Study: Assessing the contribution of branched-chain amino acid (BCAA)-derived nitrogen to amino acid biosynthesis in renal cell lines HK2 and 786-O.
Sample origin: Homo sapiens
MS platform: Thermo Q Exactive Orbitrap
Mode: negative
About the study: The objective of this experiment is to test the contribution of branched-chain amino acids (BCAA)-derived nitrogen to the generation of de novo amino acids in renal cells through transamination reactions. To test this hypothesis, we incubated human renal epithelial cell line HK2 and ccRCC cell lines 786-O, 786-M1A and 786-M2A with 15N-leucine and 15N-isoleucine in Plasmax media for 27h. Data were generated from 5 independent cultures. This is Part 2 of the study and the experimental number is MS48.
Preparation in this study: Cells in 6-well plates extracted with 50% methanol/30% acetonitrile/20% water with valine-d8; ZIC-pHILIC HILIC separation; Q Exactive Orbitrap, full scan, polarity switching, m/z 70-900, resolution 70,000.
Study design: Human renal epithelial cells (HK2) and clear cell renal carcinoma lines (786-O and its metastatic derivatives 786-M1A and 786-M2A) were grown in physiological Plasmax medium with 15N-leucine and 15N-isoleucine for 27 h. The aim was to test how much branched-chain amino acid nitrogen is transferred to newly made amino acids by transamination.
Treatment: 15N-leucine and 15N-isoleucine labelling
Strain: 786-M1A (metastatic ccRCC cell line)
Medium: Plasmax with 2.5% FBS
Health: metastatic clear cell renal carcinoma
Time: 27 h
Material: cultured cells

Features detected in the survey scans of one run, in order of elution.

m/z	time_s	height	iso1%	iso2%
258.055	376	1.4e5	-	-
93.019	376	7.1e4	-	-
76.959	376	6.9e4	-	-
419.175	376	6.1e4	-	-
191.019	376	5.5e4	-	-
152.871	378	3.4e5	-	-
112.017	378	2.0e5	-	-
96.977	378	1.6e5	-	-
274.104	378	1.6e5	-	-
324.762	378	1.6e5	-	-
294.178	378	1.5e5	-	-
125.900	378	8.2e4	-	-
266.803	379	4.4e5	-	-
386.181	379	5.1e4	-	-
275.097	380	4.0e5	-	-
132.954	380	2.8e5	-	-
154.868	380	2.3e5	-	-
126.905	380	8.0e4	-	-
147.029	380	7.8e4	-	-
281.914	380	5.2e4	-	-
233.102	381	8.3e4	-	-
322.215	381	5.5e4	-	-
132.862	381	5.5e4	-	-
440.678	381	5.4e4	-	-
293.175	383	6.5e5	-	-
160.841	383	1.8e5	-	-
82.954	383	6.2e4	-	-
261.054	383	5.3e4	-	-
164.835	383	5.1e4	-	-
326.759	384	2.9e5	-	-
328.756	384	2.6e5	-	-
177.033	384	1.3e5	-	-
388.711	384	1.1e5	-	-
159.066	384	8.6e4	-	-
307.165	384	7.2e4	-	-
448.667	384	6.8e4	-	-
328.168	385	2.0e5	22	-
331.149	385	1.8e5	-	-
238.108	385	9.1e4	-	-
145.028	385	5.8e4	-	-
276.101	385	5.7e4	-	-
498.637	385	5.2e4	-	-
188.092	386	7.7e5	9	-
103.999	386	4.5e5	-	-
329.152	386	4.4e5	-	-
112.017	386	3.5e5	-	-
226.108	386	8.9e4	-	-
162.040	386	6.2e4	-	-
331.983	386	5.7e4	-	-
202.071	386	5.6e4	-	-
96.922	388	4.2e5	-	-
146.045	388	6.2e4	-	-
100.971	388	6.2e4	-	-
204.087	389	1.7e5	-	-
560.590	389	1.5e5	-	-
156.066	389	9.1e4	-	-
224.069	389	7.9e4	-	-
289.057	389	5.7e4	-	-
236.104	389	5.2e4	-	-
270.797	390	5.1e5	-	-
386.714	390	1.8e5	-	-
384.717	390	1.7e5	-	-
330.753	390	1.3e5	-	-
446.670	390	1.2e5	-	-
562.587	390	1.2e5	-	-
112.023	390	8.4e4	-	-
618.548	390	7.4e4	-	-
330.165	390	7.4e4	-	-
354.908	390	5.6e4	-	-
390.708	390	5.2e4	-	-
364.888	391	7.7e5	22	48
215.041	391	6.3e5	3	-
268.901	391	6.1e5	-	-
270.898	391	2.9e5	-	-
173.957	391	2.5e5	-	-
197.807	391	2.2e5	-	-
162.839	391	2.2e5	-	-
502.631	391	2.0e5	-	-
150.032	391	1.9e5	-	-
174.954	391	1.9e5	-	-
251.018	391	1.7e5	-	-
444.673	391	1.6e5	-	-
504.628	391	1.6e5	-	-
195.810	391	1.6e5	-	-
442.676	391	1.5e5	-	-
242.103	391	1.5e5	-	-
500.635	391	1.4e5	-	-
269.900	391	1.4e5	-	-
162.842	391	1.3e5	-	-
205.074	391	1.2e5	-	-
132.886	391	1.1e5	-	-
199.804	391	1.1e5	-	-
164.839	391	1.0e5	-	-
152.029	391	9.1e4	-	-
564.583	391	8.9e4	-	-
284.774	391	8.4e4	-	-
382.720	391	8.0e4	-	-
223.108	391	7.6e4	-	-
316.139	391	6.8e4	-	-
578.560	391	5.4e4	-	-
421.929	391	5.2e4	-	-
287.911	393	8.9e5	14	47
268.800	393	7.5e5	-	-
390.885	393	3.7e5	41	49
335.901	393	3.3e5	-	-
183.015	393	3.0e5	-	-
140.010	393	2.9e5	-	-
414.875	393	2.9e5	-	-
290.905	393	2.7e5	-	-
346.878	393	1.7e5	-	-
207.978	393	1.5e5	-	-
316.980	393	8.8e4	-	-
620.545	393	7.4e4	-	-
348.875	393	7.3e4	-	-
506.625	393	6.9e4	-	-
444.862	393	5.5e4	-	-
576.563	393	5.1e4	-	-
233.923	394	4.1e5	-	-
396.864	394	3.0e5	26	18
174.946	394	2.5e5	-	-
236.927	394	2.2e5	-	-
132.946	394	2.0e5	-	-
315.904	394	2.0e5	-	-
469.002	394	1.6e5	44	-
154.880	394	1.3e5	-	-
76.970	394	1.3e5	-	-
316.901	394	1.2e5	-	-
136.877	394	1.1e5	-	-
138.875	394	1.0e5	-	-
483.882	394	9.9e4	-	-
433.895	394	8.9e4	-	-
208.902	394	8.7e4	-	-
244.058	394	6.0e4	-	-
347.137	394	5.5e4	-	-
392.022	394	5.2e4	-	-
143.107	395	8.1e5	-	-
311.911	395	7.3e5	-	-
169.098	395	6.5e5	9	-
234.930	395	4.7e5	-	-
150.886	395	3.5e5	-	-
440.871	395	3.2e5	36	41
310.901	395	2.4e5	21	-
391.025	395	2.2e5	-	-
518.848	395	1.4e5	33	-
233.933	395	1.3e5	-	-
292.891	395	1.2e5	-	-
389.888	395	1.0e5	-	-
474.841	395	1.0e5	45	-
370.868	395	9.5e4	-	-
318.060	395	9.3e4	-	-
262.783	395	7.9e4	-	-
413.878	395	7.8e4	-	-
458.882	395	7.5e4	-	-
435.891	395	7.2e4	-	-
92.925	395	5.4e4	-	-
517.851	395	5.1e4	-	-
234.921	396	2.7e5	-	-
210.842	396	2.4e5	-	-
208.845	396	1.6e5	-	-
439.875	396	1.4e5	-	-
415.874	396	7.8e4	-	-
562.855	396	7.4e4	-	-
260.786	396	6.7e4	-	-
304.015	396	6.5e4	-	-
390.028	396	5.8e4	-	-
395.867	396	5.6e4	-	-
246.056	398	8.9e5	-	-
128.892	398	6.5e5	12	100
154.947	398	4.7e5	-	-
152.883	398	4.0e5	-	-
380.904	398	3.2e5	27	-
132.886	398	2.8e5	-	-
356.914	398	1.9e5	39	51
379.908	398	1.5e5	-	-
302.927	398	1.1e5	-	-
212.839	398	1.1e5	-	-
78.959	398	6.6e4	-	-
264.780	398	6.4e4	-	-
134.883	398	6.0e4	-	-
254.938	399	4.9e5	-	-
144.869	399	4.5e5	-	-
199.953	399	2.0e5	22	-
239.003	399	1.9e5	-	-
355.918	399	9.4e4	-	-
235.930	399	8.4e4	-	-
484.878	399	7.9e4	-	-
134.943	399	7.6e4	-	-
282.084	399	7.4e4	-	-
306.076	399	5.7e4	-	-
146.866	400	4.4e5	-	-
242.960	400	7.7e4	-	-
278.936	400	7.2e4	-	-
96.959	400	6.7e4	-	-
306.012	400	5.8e4	-	-
155.946	400	5.5e4	-	-
143.107	401	7.9e5	-	-
434.892	401	1.5e5	-	-
301.931	401	5.9e4	-	-
204.825	403	7.8e4	-	-
202.828	403	5.3e4	-	-
